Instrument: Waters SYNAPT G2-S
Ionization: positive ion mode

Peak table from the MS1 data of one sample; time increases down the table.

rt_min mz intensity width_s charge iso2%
18.89 1012.547 5.6e2 5 - -
18.89 601.445 4.7e2 1 1 -
18.90 448.028 5.8e2 8 - -
18.90 714.028 4.4e2 3 - -
18.90 442.036 4.2e2 4 - -
18.90 605.034 3.7e2 3 - -
18.90 968.523 6.4e2 5 - -
18.93 924.499 3.6e2 3 - -
18.94 607.030 4.9e2 5 - -
18.95 644.460 5.6e2 2 1 -
18.96 338.033 4.6e2 2 - -
18.96 713.035 3.7e2 2 - -
18.97 712.035 4.6e2 1 - -
18.99 340.030 3.8e2 1 - -
18.99 634.396 4.2e2 2 2 -
18.99 612.381 4.0e2 5 - -
19.00 968.530 3.6e2 5 - -
19.01 713.027 4.8e2 2 - -
19.02 644.463 5.7e2 3 - -
19.02 688.490 4.3e2 1 - -
19.02 713.036 4.2e2 2 - -
19.02 904.642 3.8e2 1 - -
19.02 468.366 3.7e2 1 - -
19.02 834.436 4.1e2 2 - -
19.02 612.886 5.0e2 1 - -
19.02 284.317 4.2e2 9 - -
19.04 568.357 5.4e2 4 2 -
19.05 590.370 4.8e2 4 2 -
19.05 546.348 4.7e2 2 - -
19.06 446.033 7.1e2 2 - -
19.06 607.029 4.7e2 2 - -
19.06 688.483 4.2e2 2 - -
19.07 605.031 4.5e2 1 - -
19.07 98.971 3.7e2 1 - -
19.09 568.359 4.7e2 1 2 -
19.09 338.034 4.6e2 3 - -
19.10 524.334 4.0e2 4 - -
19.10 1012.543 3.9e2 2 - -
19.10 715.022 3.8e2 2 - -
19.11 446.034 6.6e2 1 - -
19.11 546.346 3.6e2 3 - -
19.17 296.281 4.4e2 2 - -
19.18 590.371 4.7e2 5 2 -
19.20 400.308 3.5e2 2 - -
19.20 301.269 4.5e2 2 - -
19.21 658.035 4.1e2 2 - -
19.21 448.030 6.2e2 3 - -
19.22 393.031 4.0e2 3 - -
19.22 228.091 6.9e2 8 - -
19.22 285.275 3.9e2 2 - -
19.23 338.034 3.8e2 4 - -
19.23 715.028 4.3e2 2 - -
19.24 495.038 3.7e2 4 - -
19.24 605.033 4.3e2 7 - -
19.24 497.039 5.8e2 2 - -
19.24 568.361 4.3e2 1 - -
19.27 246.210 3.6e2 3 - -
19.28 792.318 3.5e2 3 1 -
19.29 763.438 3.7e2 2 - -
19.30 568.356 4.4e2 3 - -
19.31 258.266 6.1e2 3 - -
19.31 503.024 4.8e2 4 - -
19.31 714.030 4.1e2 3 - -
19.31 305.288 3.9e2 3 - -
19.32 442.038 3.5e2 2 - -
19.33 391.035 4.4e2 2 - -
19.34 697.393 5.9e2 2 1 -
19.34 98.971 3.9e2 5 - -
19.34 607.027 3.9e2 2 - -
19.34 503.026 4.2e2 6 - -
19.35 904.646 3.7e2 5 - -
19.35 653.868 6.6e2 1 - -
19.35 612.885 4.8e2 1 - -
19.35 607.033 4.1e2 3 - -
19.35 719.911 4.0e2 3 - -
19.36 361.348 4.8e2 6 - -
19.36 711.034 4.1e2 3 - -
19.40 258.264 5.7e2 4 - -
19.40 742.423 5.4e2 1 - -
19.40 448.031 4.8e2 3 - -
19.43 284.317 4.2e2 6 - -
19.43 720.404 4.6e2 4 - -
19.44 566.332 4.1e2 2 - -
19.44 588.843 6.3e2 4 - -
19.44 741.922 5.1e2 7 - -
19.44 632.859 4.2e2 2 - -
19.45 338.033 4.1e2 3 - -
19.47 741.420 4.8e2 11 - -
19.48 512.389 4.8e2 5 - -
19.51 544.813 5.7e2 7 - -
19.55 228.090 4.7e2 15 - -
19.55 719.916 4.1e2 6 - -
19.55 526.795 3.6e2 22 - -
19.56 579.325 7.3e2 15 - -
19.56 600.835 7.0e2 13 2 -
19.56 557.815 4.4e2 11 - -
19.57 645.363 3.8e2 5 - -
19.62 504.783 5.5e2 12 - -
19.62 535.803 5.1e2 10 - -
19.62 622.847 4.0e2 12 - -
19.62 273.665 3.7e2 10 - -
19.64 719.404 6.8e2 11 - -
19.64 1159.653 4.9e2 13 - -
19.64 741.419 3.8e2 5 - -
19.66 522.805 6.9e2 13 - -
19.69 513.792 7.0e2 7 - -
19.69 1001.469 3.9e2 9 1 -
19.70 676.390 6.1e2 11 - -
19.70 106.069 4.8e2 18 - -
19.70 483.276 4.4e2 10 1 -
19.70 503.030 3.5e2 4 - -
19.72 965.536 6.6e2 10 - -
19.72 957.456 5.1e2 14 - -
19.72 1045.495 5.1e2 6 1 -
19.72 500.791 4.6e2 7 - -
19.72 985.502 4.1e2 7 1 -
19.72 1052.579 3.7e2 7 - -
19.75 588.836 5.6e2 4 - -
19.75 921.504 4.4e2 7 - -
19.76 913.423 3.6e2 6 - -
19.76 941.478 4.5e2 5 - -
19.76 461.261 4.5e2 8 - -
19.76 455.263 4.4e2 18 - -
19.76 98.971 3.7e2 9 - -
19.77 1008.557 7.2e2 2 - -
19.77 788.436 6.1e2 2 - -
19.77 483.270 4.2e2 1 - -
19.77 455.269 3.5e2 2 - -
19.77 566.829 6.9e2 8 2 -
19.77 1115.627 6.2e2 10 - -
19.77 940.525 4.5e2 8 - -
19.77 941.470 4.4e2 5 - -
19.77 438.747 4.1e2 16 - -
19.77 1159.646 3.6e2 13 - -
19.87 557.318 6.6e2 6 - -
19.87 553.783 3.9e2 6 - -
19.88 957.445 3.8e2 24 - -
19.89 717.402 3.8e2 15 - -
19.90 851.484 5.5e2 12 - -
19.90 347.299 4.9e2 2 - -
19.92 716.399 7.3e2 20 - -
19.92 566.833 4.2e2 4 - -
19.93 697.897 4.8e2 5 2 -
19.94 964.545 5.8e2 19 - -
19.94 761.428 6.1e2 12 - -
19.94 1158.658 5.5e2 5 - -
19.95 491.781 5.8e2 4 - -
19.95 448.029 5.6e2 20 - -
19.99 875.470 4.2e2 4 - -
19.99 578.822 6.5e2 5 1 -
19.99 482.772 4.8e2 13 - -
19.99 478.279 4.2e2 14 2 -
19.99 503.026 3.8e2 14 - -
20.00 877.494 5.9e2 6 - -
20.00 921.513 5.6e2 5 - -
20.00 438.750 4.1e2 10 - -
20.00 895.517 3.9e2 8 - -
20.00 305.289 3.7e2 8 - -
20.00 1071.612 3.6e2 8 - -
20.00 605.032 3.9e2 19 - -
20.09 566.369 4.0e2 3 - -
20.10 361.348 5.4e2 21 - -
20.11 921.521 6.1e2 2 - -
20.12 983.564 4.1e2 3 1 -
20.12 557.307 5.7e2 3 - -
20.12 719.407 4.4e2 4 - -
20.12 697.394 7.5e2 2 - -
20.13 544.813 3.8e2 4 2 -
20.13 714.032 3.6e2 4 - -
20.14 920.497 4.2e2 3 - -
20.14 713.029 4.8e2 16 - -
20.16 833.472 3.5e2 4 - -
20.16 697.397 7.0e2 8 1 -
20.16 491.282 5.0e2 4 - -
20.16 895.514 4.4e2 3 - -
20.16 1158.665 4.1e2 4 - -
20.17 921.513 4.4e2 3 1 -
20.17 497.036 6.6e2 16 - -
20.17 535.802 4.0e2 6 - -
20.17 697.888 3.6e2 4 - -
20.21 228.090 4.5e2 14 - -
20.21 578.823 4.9e2 9 2 -
20.21 588.841 5.5e2 16 - -
20.21 455.264 3.6e2 1 - -
20.22 1158.644 5.6e2 8 - -
20.22 719.403 3.7e2 8 - -
20.22 500.294 6.6e2 9 - -
20.22 760.427 6.1e2 4 - -
20.22 895.510 5.5e2 4 - -
20.22 1115.619 3.8e2 8 - -
20.28 544.815 5.0e2 6 - -
20.28 654.381 5.3e2 7 - -
20.28 697.894 4.2e2 7 - -
20.29 1114.637 5.3e2 7 - -
20.31 878.555 3.8e2 7 1 -
20.32 566.826 4.2e2 7 - -
20.32 600.835 3.6e2 13 2 -
20.33 1158.647 7.3e2 12 - -
20.33 675.385 6.8e2 3 - -
20.33 716.399 4.2e2 7 - -
20.33 535.298 4.1e2 4 - -
20.33 579.324 3.7e2 14 - -
20.34 878.561 3.5e2 8 1 -
20.37 1030.634 3.6e2 5 - -
20.38 1010.658 3.6e2 4 - -
20.38 702.464 7.2e2 8 - -
20.38 983.564 4.7e2 3 - -
20.39 1071.601 6.7e2 13 1 -
20.39 964.528 6.1e2 2 1 -
20.39 835.538 4.6e2 5 - -
20.41 566.829 6.0e2 7 - -
20.41 876.474 3.8e2 3 - -
20.41 833.463 3.6e2 11 - -
20.41 703.467 3.5e2 4 - -
20.41 878.567 4.5e2 5 - -
20.41 658.439 3.6e2 5 - -
20.42 503.027 3.6e2 7 - -
20.42 535.803 3.6e2 11 - -
20.42 943.580 4.0e2 1 - -
20.43 544.819 6.3e2 2 - -
20.43 482.773 5.5e2 2 - -
20.43 579.328 3.6e2 5 2 -
20.43 876.498 6.8e2 2 - -
20.43 1115.624 4.6e2 8 - -
20.44 557.308 4.7e2 4 2 -
20.45 939.528 7.4e2 14 - -
20.45 632.369 4.5e2 2 - -
20.45 899.558 3.5e2 2 - -
20.45 1074.662 6.0e2 4 - -
20.45 983.567 5.6e2 2 - -
20.45 760.426 5.2e2 4 - -
20.45 1011.670 3.8e2 11 - -
20.45 965.548 3.5e2 7 - -
20.45 557.317 6.3e2 4 - -
20.45 513.791 4.2e2 15 - -
20.45 833.475 4.1e2 2 - -
20.46 1031.633 5.4e2 4 - -
20.46 522.805 4.5e2 4 - -
20.46 1054.689 3.9e2 3 - -
20.46 684.168 3.7e2 5 1 -
20.48 546.346 7.4e2 8 2 -
20.48 1075.663 5.7e2 3 - -
20.48 966.649 5.4e2 5 - -
20.48 1027.570 5.4e2 6 - -
20.48 855.539 4.8e2 4 - -
20.51 964.536 4.6e2 13 - -
20.51 877.495 4.1e2 9 - -
20.56 1113.604 5.3e2 7 - -
20.56 790.505 4.7e2 3 1 -
20.56 494.312 4.2e2 9 - -
20.58 501.028 6.5e2 7 - -
20.58 348.309 6.0e2 4 - -
20.58 448.028 5.7e2 15 - -
20.59 939.536 5.5e2 5 - -
20.59 895.508 5.5e2 13 - -
20.59 1031.646 5.3e2 4 1 -
20.60 458.449 7.0e2 11 - -
20.60 566.334 4.4e2 3 - -
20.60 988.612 4.0e2 11 - -
20.62 568.357 4.8e2 14 - -
20.62 702.471 4.3e2 5 - -
20.62 458.445 3.9e2 3 - -
20.62 878.587 5.7e2 2 - -
20.62 967.650 5.4e2 14 - -
20.62 228.089 4.0e2 3 - -
20.63 722.476 3.9e2 1 - -
20.63 672.374 3.6e2 6 - -
20.63 540.420 5.0e2 12 1 -
20.63 1075.666 4.4e2 3 1 -
20.63 590.369 3.8e2 5 - -
20.63 1074.673 3.6e2 1 - -
20.64 609.843 5.2e2 2 - -
20.64 876.494 4.6e2 5 - -
20.64 761.428 4.1e2 4 - -
20.64 1024.679 4.0e2 2 - -
20.64 477.280 7.4e2 2 - -
20.64 305.289 5.2e2 7 - -
20.64 812.532 3.7e2 1 - -
20.64 524.836 5.2e2 12 2 -
20.64 716.400 4.1e2 6 - -
20.64 458.802 3.9e2 7 2 -
20.64 1114.631 3.7e2 2 - -
20.65 966.642 7.3e2 15 - -
20.65 988.622 6.0e2 4 - -
20.65 895.498 5.3e2 3 - -
20.65 678.442 4.7e2 5 - -
20.65 228.092 4.3e2 8 - -
20.65 923.627 5.6e2 2 - -
20.65 922.634 3.8e2 2 - -
20.65 546.849 4.1e2 6 - -
20.65 240.257 3.8e2 1 - -
20.66 631.357 3.6e2 4 - -
20.66 491.279 3.6e2 3 - -
20.66 895.516 3.5e2 2 - -
20.66 493.809 5.9e2 2 - -
20.66 760.435 4.8e2 1 - -
20.66 472.300 4.8e2 11 - -
20.66 879.593 4.7e2 2 - -
20.67 524.338 6.3e2 2 - -
20.67 832.465 3.8e2 6 - -
20.68 584.443 7.3e2 8 - -
20.68 458.298 6.8e2 8 - -
20.72 723.470 4.7e2 4 - -
20.76 628.469 6.2e2 10 - -
20.76 923.633 4.3e2 2 - -
20.76 856.533 5.6e2 4 - -
20.79 936.634 5.2e2 4 - -
20.79 1031.634 5.1e2 5 1 -
20.79 536.361 3.9e2 3 - -
20.79 679.447 6.7e2 7 - -
20.79 805.446 6.0e2 8 - -
20.79 480.313 5.5e2 1 - -
20.79 521.358 3.7e2 2 - -
20.79 346.293 3.6e2 5 - -
20.80 609.853 4.6e2 4 - -
20.80 834.585 4.8e2 3 - -
20.80 944.590 4.6e2 4 - -
20.80 1026.581 4.1e2 1 - -
20.81 1025.561 4.2e2 2 - -
20.81 982.559 5.5e2 4 1 -
20.81 499.794 3.8e2 2 - -
20.81 805.455 6.3e2 3 - -
20.82 923.622 5.6e2 5 - -
20.82 835.575 4.3e2 5 - -
20.82 723.477 7.0e2 1 - -
20.82 1112.618 5.6e2 4 - -
20.82 987.633 4.4e2 2 - -
20.83 713.035 3.6e2 5 - -
20.84 502.826 4.8e2 4 - -
20.84 606.031 4.2e2 3 - -
20.84 796.464 3.6e2 3 - -
20.85 230.237 3.7e2 9 - -
20.85 629.471 3.7e2 5 - -
20.86 672.493 6.4e2 2 - -
20.86 1010.669 5.6e2 3 - -
20.86 480.813 5.0e2 1 - -
20.86 477.279 4.2e2 3 - -
20.86 967.647 3.7e2 2 - -
20.86 879.600 6.3e2 3 - -
20.86 568.358 3.8e2 2 2 -
20.86 806.452 3.7e2 3 - -
20.87 628.466 6.6e2 8 - -
20.87 936.624 4.7e2 4 - -
20.87 878.568 3.9e2 7 - -
20.87 346.291 3.8e2 4 - -
20.87 480.310 5.4e2 3 - -
20.87 565.382 3.7e2 7 - -
20.87 499.345 3.5e2 2 - -
20.88 805.448 4.7e2 3 - -
20.88 334.320 3.7e2 2 - -
20.89 923.634 4.4e2 6 - -
20.89 361.351 6.4e2 5 1 -
20.90 900.573 5.1e2 2 - -
20.90 590.402 6.9e2 4 1 -
20.90 987.620 5.0e2 4 1 -
20.93 672.493 5.1e2 6 - -
20.93 524.335 4.1e2 4 - -
20.94 964.661 6.4e2 5 1 -
20.94 790.548 5.3e2 4 - -
20.94 943.579 4.9e2 5 - -
20.94 609.347 4.8e2 8 2 -
20.94 848.580 4.7e2 4 1 -
20.94 904.649 4.5e2 14 - -
20.95 878.609 5.8e2 1 - -
20.95 967.648 4.4e2 4 - -
20.95 215.245 4.1e2 2 - -
20.95 856.560 3.7e2 3 - -
20.95 635.423 5.4e2 2 - -
20.95 1024.698 5.0e2 2 - -
20.95 565.332 4.8e2 3 - -
20.95 716.512 4.5e2 1 - -
20.95 547.376 4.2e2 8 - -
20.95 746.479 3.8e2 2 - -
20.96 879.603 5.9e2 7 - -
20.96 900.574 6.2e2 1 - -
20.96 480.313 6.1e2 2 - -
20.96 1068.700 3.8e2 8 1 -
20.96 922.604 3.9e2 3 - -
20.97 334.320 5.9e2 1 - -
20.97 499.790 4.0e2 1 - -
20.97 587.835 3.6e2 5 - -
20.97 521.300 6.9e2 6 - -
20.97 1030.646 4.4e2 2 - -
20.98 856.536 5.7e2 1 1 -
20.98 497.037 5.1e2 2 - -
20.98 944.593 4.2e2 6 - -
20.98 521.360 4.1e2 2 2 -
20.98 981.656 4.0e2 1 - -
20.98 240.257 3.8e2 8 - -
20.98 986.622 5.7e2 3 - -
20.98 543.368 4.4e2 2 1 -
20.98 1025.688 3.7e2 2 - -
20.98 607.031 3.6e2 4 - -
20.99 441.300 5.0e2 3 - -
20.99 768.501 4.0e2 4 - -
20.99 631.361 3.8e2 7 - -
20.99 685.167 4.6e2 6 - -
20.99 746.488 4.2e2 4 - -
21.00 228.091 5.2e2 4 - -
21.00 893.624 4.2e2 2 - -
